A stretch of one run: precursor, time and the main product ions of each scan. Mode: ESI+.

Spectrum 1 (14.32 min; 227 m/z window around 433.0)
423.2467 | 50 / 409.2312 | 46 / 343.3074 | 94 / 337.2124 | 46 / 242.1755 | 48 / 227.1756 | 115 / 223.0639 | 68 / 213.1781 | 58 / 210.1492 | 232 / 182.1543 | 170 / 165.0702 | 54 / 115.0544 | 47 / 111.0443 | 142 / 110.0603 | 52 / 105.0713 | 117 / 101.1180 | 59 / 100.1156 | 845 / 100.0793 | 109 / 98.9877 | 272 / 98.1000 | 50 / 95.0900 | 62 / 95.0536 | 47 / 91.0626 | 74 / 91.0596 | 482 / 83.0932 | 310 / 83.0568 | 104 / 82.0727 | 125 / 81.0774 | 81 / 79.0591 | 60 / 73.0469 | 108 / 69.0701 | 49 / 67.0545 | 83 / 59.0607 | 62 / 57.0703 | 86 / 56.0580 | 48 / 55.0546 | 1000

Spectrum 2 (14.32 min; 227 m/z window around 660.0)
549.4886 | 65 / 226.1917 | 61 / 211.1528 | 44 / 210.1492 | 326 / 209.1652 | 220 / 183.1577 | 61 / 182.1543 | 494 / 140.0708 | 60 / 139.0868 | 75 / 128.9536 | 47 / 128.0708 | 118 / 127.0868 | 36 / 112.0759 | 36 / 111.0443 | 115 / 110.0602 | 38 / 101.1179 | 64 / 100.1156 | 1000 / 100.0793 | 57 / 83.0932 | 153 / 81.0774 | 33 / 57.0702 | 38 / 55.0546 | 123

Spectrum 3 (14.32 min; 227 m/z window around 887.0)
835.1855 | 62 / 790.5928 | 71 / 734.4726 | 94 / 453.3443 | 88 / 443.2058 | 69 / 371.1638 | 98 / 357.1479 | 197 / 343.2228 | 81 / 249.1580 | 177 / 227.1759 | 70 / 210.1495 | 148 / 209.1654 | 114 / 193.0501 | 95 / 167.9802 | 142 / 164.9304 | 74 / 164.9210 | 279 / 155.0706 | 204 / 149.0238 | 100 / 147.0033 | 102 / 144.9279 | 133 / 128.9538 | 1000 / 124.9379 | 60 / 112.8960 | 103 / 109.1015 | 78 / 107.0871 | 61 / 105.0714 | 69 / 100.1157 | 95 / 96.9254 | 149 / 95.0901 | 113 / 91.0596 | 106 / 89.0660 | 183 / 87.0502 | 125 / 86.1035 | 109 / 83.0933 | 69 / 81.0775 | 94 / 80.9554 | 162

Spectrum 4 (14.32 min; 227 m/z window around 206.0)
181.0862 | 481 / 165.0703 | 59 / 149.0600 | 385 / 149.0237 | 135 / 128.0623 | 57 / 115.0545 | 93 / 109.1014 | 50 / 108.0539 | 76 / 107.0506 | 1000 / 105.0713 | 120 / 105.0462 | 123 / 105.0350 | 65 / 103.0567 | 57 / 101.1179 | 60 / 100.1157 | 957 / 98.9877 | 142 / 95.0900 | 83 / 95.0536 | 336 / 93.0743 | 57 / 91.0597 | 229 / 83.0932 | 112 / 81.0774 | 73 / 79.0592 | 185 / 78.9993 | 74 / 77.0411 | 127 / 73.0469 | 57 / 69.0701 | 53 / 67.0545 | 80 / 65.0389 | 138 / 59.0608 | 54 / 57.0703 | 159 / 55.0546 | 225 / 55.0183 | 70 / 53.0390 | 138 / 51.0234 | 106 / 50.0156 | 69

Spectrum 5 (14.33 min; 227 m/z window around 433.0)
423.2471 | 46 / 409.2310 | 47 / 369.2392 | 50 / 343.3070 | 88 / 337.2125 | 51 / 242.1752 | 55 / 228.1597 | 50 / 227.1758 | 112 / 223.0641 | 47 / 213.1784 | 71 / 210.1492 | 219 / 209.1651 | 54 / 182.1543 | 174 / 165.0703 | 50 / 111.0442 | 151 / 105.0713 | 124 / 101.1179 | 48 / 100.1156 | 863 / 100.0793 | 101 / 98.9877 | 290 / 98.1000 | 50 / 95.0900 | 59 / 95.0536 | 46 / 91.0596 | 470 / 83.0932 | 293 / 83.0568 | 101 / 82.0727 | 132 / 81.0774 | 86 / 79.0592 | 68 / 73.0469 | 72 / 69.0701 | 55 / 67.0544 | 87 / 65.0389 | 58 / 59.0607 | 57 / 57.0702 | 84 / 55.0546 | 1000

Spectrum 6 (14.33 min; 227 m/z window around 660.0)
549.4887 | 60 / 226.1917 | 61 / 211.1527 | 44 / 210.1492 | 332 / 209.1652 | 203 / 183.1577 | 57 / 182.1543 | 482 / 140.0709 | 58 / 139.0868 | 76 / 128.9537 | 43 / 128.0708 | 117 / 127.0868 | 34 / 112.0759 | 32 / 111.0443 | 124 / 110.0603 | 35 / 101.1179 | 67 / 100.1156 | 1000 / 100.0793 | 61 / 83.0932 | 157 / 81.0774 | 32 / 57.0703 | 40 / 55.0546 | 113

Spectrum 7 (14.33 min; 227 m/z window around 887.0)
813.2045 | 59 / 790.5920 | 61 / 734.4724 | 89 / 453.3443 | 80 / 443.2058 | 76 / 371.1637 | 101 / 357.1478 | 127 / 343.2228 | 72 / 249.1581 | 170 / 227.1761 | 70 / 210.1495 | 149 / 209.1654 | 111 / 193.0502 | 98 / 167.9802 | 159 / 164.9304 | 69 / 164.9211 | 274 / 155.0706 | 194 / 149.0239 | 107 / 147.0033 | 94 / 144.9278 | 131 / 128.9538 | 1000 / 124.9379 | 62 / 112.8960 | 97 / 109.1015 | 82 / 107.0871 | 64 / 105.0714 | 65 / 100.1158 | 99 / 96.9254 | 149 / 95.0901 | 121 / 91.0596 | 100 / 89.0660 | 181 / 87.0503 | 120 / 86.1035 | 97 / 83.0933 | 71 / 81.0775 | 100 / 80.9554 | 155

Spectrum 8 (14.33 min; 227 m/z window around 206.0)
182.0897 | 56 / 181.0862 | 495 / 165.0703 | 56 / 149.0600 | 404 / 149.0236 | 149 / 128.0623 | 65 / 115.0545 | 77 / 114.9615 | 55 / 109.1014 | 58 / 108.0539 | 66 / 107.0506 | 1000 / 105.0713 | 111 / 105.0462 | 125 / 101.1179 | 54 / 100.1156 | 935 / 98.9877 | 138 / 95.0900 | 72 / 95.0536 | 308 / 93.0743 | 52 / 91.0596 | 209 / 83.0932 | 98 / 81.0774 | 73 / 79.0592 | 159 / 78.9993 | 70 / 77.0411 | 117 / 73.0469 | 48 / 69.0701 | 53 / 67.0545 | 81 / 65.0388 | 120 / 59.0607 | 47 / 57.0703 | 141 / 55.0546 | 199 / 55.0183 | 58 / 53.0390 | 129 / 51.0234 | 83 / 50.0156 | 64

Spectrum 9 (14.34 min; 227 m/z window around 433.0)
409.2317 | 48 / 369.2391 | 46 / 343.3075 | 100 / 337.2128 | 48 / 242.1752 | 49 / 228.1599 | 50 / 227.1759 | 105 / 213.1783 | 59 / 210.1493 | 241 / 209.1652 | 43 / 182.1544 | 181 / 165.0703 | 48 / 111.0443 | 146 / 110.0603 | 55 / 105.0713 | 114 / 101.1180 | 53 / 100.1157 | 823 / 100.0793 | 109 / 98.9878 | 310 / 98.1000 | 55 / 95.0900 | 50 / 95.0536 | 50 / 91.0596 | 448 / 83.0932 | 295 / 83.0569 | 95 / 82.0727 | 112 / 81.0774 | 75 / 79.0592 | 69 / 73.0470 | 51 / 69.0701 | 60 / 67.0545 | 93 / 65.0389 | 51 / 59.0608 | 56 / 57.0703 | 97 / 56.0580 | 51 / 55.0546 | 1000

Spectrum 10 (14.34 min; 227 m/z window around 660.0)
549.4886 | 74 / 226.1918 | 58 / 211.1529 | 44 / 210.1493 | 327 / 209.1653 | 208 / 183.1578 | 57 / 182.1543 | 486 / 140.0709 | 57 / 139.0869 | 71 / 128.9537 | 41 / 128.0708 | 123 / 112.0759 | 37 / 111.0443 | 127 / 110.0603 | 40 / 101.1179 | 60 / 100.1157 | 1000 / 100.0793 | 59 / 83.0932 | 160 / 81.0774 | 39 / 69.0701 | 33 / 57.0703 | 44 / 55.0546 | 120

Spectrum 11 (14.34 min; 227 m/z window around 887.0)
734.4725 | 93 / 453.3442 | 79 / 443.2061 | 61 / 371.1638 | 104 / 357.1483 | 95 / 343.2231 | 60 / 249.1581 | 166 / 227.1759 | 75 / 210.1494 | 156 / 209.1655 | 111 / 193.0502 | 86 / 185.9909 | 59 / 167.9802 | 172 / 164.9304 | 76 / 164.9211 | 273 / 155.0707 | 214 / 149.0239 | 100 / 147.0033 | 101 / 144.9279 | 154 / 128.9538 | 1000 / 124.9379 | 63 / 112.8960 | 103 / 109.1015 | 82 / 107.0871 | 61 / 105.0714 | 73 / 100.1158 | 100 / 96.9254 | 143 / 95.0901 | 121 / 93.0744 | 64 / 91.0596 | 98 / 89.0660 | 183 / 87.0503 | 120 / 86.1035 | 108 / 83.0933 | 68 / 81.0775 | 100 / 80.9554 | 172

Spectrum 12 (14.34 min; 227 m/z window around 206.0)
181.0862 | 510 / 165.0702 | 56 / 149.0600 | 394 / 149.0236 | 141 / 128.0622 | 68 / 121.0650 | 52 / 115.0545 | 97 / 114.9615 | 87 / 109.1014 | 50 / 108.0539 | 72 / 107.0506 | 999 / 105.0713 | 116 / 105.0462 | 131 / 105.0350 | 60 / 103.0567 | 63 / 101.1180 | 62 / 100.1156 | 1000 / 98.9877 | 127 / 95.0900 | 84 / 95.0536 | 355 / 91.0596 | 235 / 83.0932 | 111 / 81.0774 | 82 / 79.0591 | 168 / 78.9993 | 80 / 77.0410 | 119 / 69.0701 | 62 / 67.0545 | 80 / 65.0388 | 133 / 59.0607 | 49 / 57.0703 | 160 / 55.0546 | 241 / 55.0183 | 61 / 53.0390 | 142 / 51.0234 | 103 / 50.0156 | 80

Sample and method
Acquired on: Q Exactive HF-X
Study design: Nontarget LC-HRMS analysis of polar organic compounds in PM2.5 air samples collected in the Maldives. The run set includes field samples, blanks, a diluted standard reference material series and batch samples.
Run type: blank
Method: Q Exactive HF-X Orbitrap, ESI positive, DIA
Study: MCOH LC-Orbitrap HRMS ESI+ POC Dataset
